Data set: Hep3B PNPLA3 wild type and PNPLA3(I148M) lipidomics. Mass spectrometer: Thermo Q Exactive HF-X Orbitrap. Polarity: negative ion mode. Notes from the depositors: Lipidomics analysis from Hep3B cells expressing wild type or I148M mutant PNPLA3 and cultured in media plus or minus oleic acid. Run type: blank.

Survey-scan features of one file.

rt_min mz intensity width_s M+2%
14.66 724.5385 1.4e5 16 -
14.67 601.5269 4.0e4 13 -
14.76 454.4350 4.4e4 107 -
14.79 1391.3135 6.0e4 4 37
15.06 304.9140 1.0e5 335 -
15.21 248.9726 1.2e5 67 -
15.26 214.5091 4.9e4 18 -
15.38 715.6136 4.8e4 32 -
15.56 1465.3340 5.8e4 4 62
15.56 1463.3327 3.8e4 4 -
15.65 203.0598 8.7e4 356 -
15.71 214.5071 5.8e4 19 -
15.72 713.6209 6.8e5 7 12
15.72 703.5917 1.4e5 7 34
15.74 781.6082 1.2e6 7 13
15.74 827.5983 5.4e5 7 23
15.74 731.6171 1.4e5 11 -
15.75 761.6397 1.5e5 6 -
15.75 693.6519 1.1e5 6 -
15.75 807.6300 7.3e4 6 -
15.80 214.5101 5.2e4 14 -
15.83 1051.8280 7.7e4 6 -
15.84 983.8409 7.1e4 6 -
15.92 805.5611 7.0e4 7 -
15.94 691.5674 6.0e4 7 -
15.94 367.2644 4.2e4 5 -
16.04 296.8932 6.0e4 234 -
16.09 242.9434 4.1e5 487 -
16.13 654.5799 9.3e4 9 -
16.15 705.5769 6.5e5 8 11
16.15 637.5894 4.0e5 9 11
16.15 751.5669 1.5e5 9 29
16.15 627.5601 6.5e4 8 42
16.16 1538.3526 4.6e4 4 -
16.21 214.5059 5.2e4 12 -
16.43 983.8408 1.2e5 6 -
16.45 1051.8279 1.4e5 6 18
16.45 1097.8117 4.8e4 5 -
16.48 242.9945 6.6e4 12 -
16.48 214.5066 5.4e4 5 -
16.58 743.6338 3.7e4 95 -
16.63 214.5092 5.8e4 30 -
16.66 1612.3722 5.2e4 4 -
16.78 248.9725 1.0e5 49 -
16.79 1011.8717 6.7e5 5 26
16.79 1079.8590 6.2e5 6 31
16.79 1125.8489 2.8e5 5 37
16.79 1029.8680 1.4e5 9 -
16.79 1001.8424 1.1e5 5 49
16.79 991.9029 1.1e5 5 -
16.80 1059.8904 1.0e5 5 29
16.80 1105.8806 4.1e4 4 -
16.83 248.9725 9.5e4 7 -
16.90 496.4821 7.4e4 99 -
16.91 741.6519 7.8e4 6 -
16.93 809.6392 1.2e5 6 -
16.93 855.6296 4.8e4 6 -
16.97 248.9724 8.5e4 6 -
17.06 248.9724 8.9e4 4 -
17.08 1686.3906 3.9e4 4 -
17.11 539.5049 4.8e4 75 -
17.21 764.6082 5.1e4 52 -
17.24 812.5860 3.8e4 74 -
17.34 214.5072 6.3e4 9 -
17.34 288.9367 6.2e4 262 -
17.36 1011.8716 1.1e6 5 25
17.36 1079.8588 9.7e5 5 25
17.36 1125.8487 4.1e5 5 34
17.36 1028.8648 3.7e5 8 25
17.36 1001.8427 2.3e5 5 52
17.36 310.9313 1.9e5 437 -
17.36 1008.8968 4.5e4 8 -
17.37 991.9028 1.6e5 6 20
17.37 1059.8905 1.4e5 6 22
17.37 1105.8787 6.0e4 4 -
17.39 348.9542 6.2e4 220 -
17.39 359.0708 3.8e4 15 -
17.42 1762.4070 5.7e4 4 -
17.49 1378.1085 2.4e5 6 50
17.49 1327.1108 8.8e4 6 -
17.51 1310.1213 4.2e5 5 49
17.51 1300.0920 8.3e4 5 66
17.51 1424.0978 7.7e4 6 67
17.52 1290.1530 7.0e4 5 -
17.58 1039.9034 4.0e4 5 -
17.67 214.5106 7.3e4 58 -
17.72 248.9724 1.1e5 47 -
17.73 1835.4235 4.7e4 4 -
17.75 378.9185 1.3e5 531 -
17.96 486.0028 4.0e4 31 -
17.97 567.5363 5.0e4 92 -
18.00 1909.4399 4.7e4 4 -
18.09 524.5131 8.3e4 63 -
18.10 713.5378 4.2e4 153 -
18.12 226.9658 1.3e5 338 -
18.12 1107.8900 4.4e4 5 -
18.13 1039.9029 4.7e4 8 -
18.16 556.8806 3.9e4 12 -
18.19 523.5097 1.8e5 119 -
18.19 242.4977 3.8e4 28 -
18.31 248.9725 1.6e5 35 -
18.45 537.5254 2.0e5 109 -
18.48 214.5092 6.6e4 16 -
18.53 582.8808 6.3e4 32 -
18.62 214.5122 6.7e4 34 -
18.68 248.9724 1.2e5 20 -
18.82 214.5140 5.6e4 5 -
18.86 757.6466 3.9e4 89 -
18.89 552.5446 7.3e4 81 -
18.98 214.5140 6.3e4 12 -
18.99 297.0591 4.1e4 13 -
19.01 248.9724 1.3e5 18 -
19.01 595.5676 5.3e4 22 -
19.04 841.6277 3.8e4 30 -
19.07 551.5411 1.9e5 94 -
19.19 1097.8606 5.4e4 10 -
19.29 566.5601 8.0e4 74 -
19.29 623.5991 4.1e4 123 -
19.31 1294.1271 5.2e4 6 -
19.31 1362.1142 4.5e4 4 -
19.41 565.5567 1.9e5 99 -
19.42 248.9724 1.5e5 38 -
19.47 248.9450 3.8e4 15 -
19.51 1592.3776 6.3e4 6 70
19.54 995.8759 1.6e5 6 27
19.54 1063.8642 1.3e5 6 30
19.60 1294.1259 5.8e4 4 -
19.62 249.0343 3.8e4 130 -
19.66 579.5724 1.4e5 107 -
19.71 1008.8999 3.8e4 9 -
19.72 364.8804 3.8e4 61 -
19.78 362.9409 5.1e4 9 -
19.80 248.9451 4.6e4 4 -
19.80 823.6236 4.0e4 68 -
19.83 1294.1271 1.4e5 6 60
19.83 1362.1144 6.9e4 5 -
19.87 248.9723 1.3e5 9 -
19.87 580.5759 6.6e4 86 -
19.93 717.6113 4.0e4 52 -
19.95 214.5104 7.6e4 15 -
19.95 249.0309 4.0e4 37 -
19.97 615.5028 4.7e4 13 -
20.02 608.6073 6.7e4 90 -
20.03 248.8865 3.9e4 37 -
20.06 593.5882 1.8e5 83 -
20.14 607.6039 1.5e5 86 -
20.14 359.0708 4.1e4 15 -
20.15 651.6301 4.4e4 44 -
20.15 655.6253 4.0e4 57 -
20.17 782.6113 3.8e4 17 -
20.21 486.0029 3.9e4 23 -
20.26 773.6418 4.6e4 19 -
20.30 825.6323 4.1e4 45 -
20.30 741.5695 4.1e4 129 -
20.32 207.0884 4.3e4 39 -
20.33 1097.8599 3.8e4 41 -
20.36 672.8595 3.9e4 50 -
20.39 732.6244 4.6e4 4 -
20.39 248.8885 4.4e4 109 -
20.39 1007.8980 4.4e4 117 -
20.40 717.6109 4.4e4 29 -
20.42 764.6080 4.4e4 111 -
20.45 248.9724 1.6e5 49 -
20.46 529.4711 4.2e4 22 -
20.48 739.7179 3.9e4 31 -
20.52 621.6194 1.5e5 94 -
20.55 407.1688 4.0e4 15 -
20.57 758.6499 3.9e4 17 -
20.60 707.6924 3.9e4 35 -
20.61 249.0342 4.5e4 48 -
20.63 622.6228 8.6e4 50 -
20.64 214.5138 7.0e4 12 -
20.65 691.5553 4.3e4 11 -
20.70 679.6609 5.1e4 52 -
20.71 713.5379 5.0e4 120 -
20.71 398.3721 4.0e4 52 -
20.74 344.9791 5.9e4 12 -
20.76 688.9574 4.5e4 24 -
20.76 685.5881 4.4e4 38 -
20.76 248.8906 4.3e4 50 -
20.77 636.6386 6.5e4 68 -
20.80 248.9451 5.4e4 12 -
20.80 823.6232 4.2e4 16 -
20.83 280.9830 5.6e4 11 -
20.88 249.0315 4.3e4 15 -
20.89 587.4718 6.0e4 104 -
20.89 1141.8433 4.4e4 42 -
20.89 297.0593 4.0e4 26 -
20.91 1018.8408 4.5e4 29 -
20.92 294.1793 4.8e4 10 -
20.92 1044.8569 3.8e4 54 -
20.95 721.5864 5.7e4 52 -
20.95 795.6346 4.8e4 36 -
20.96 248.8859 3.9e4 14 -
21.01 249.0315 4.7e4 5 -
21.01 672.8597 4.2e4 34 -
21.05 531.4088 5.6e4 47 -
21.08 736.5856 1.5e5 421 -
21.08 1142.8456 4.3e4 22 -
21.10 570.5179 3.9e4 24 -
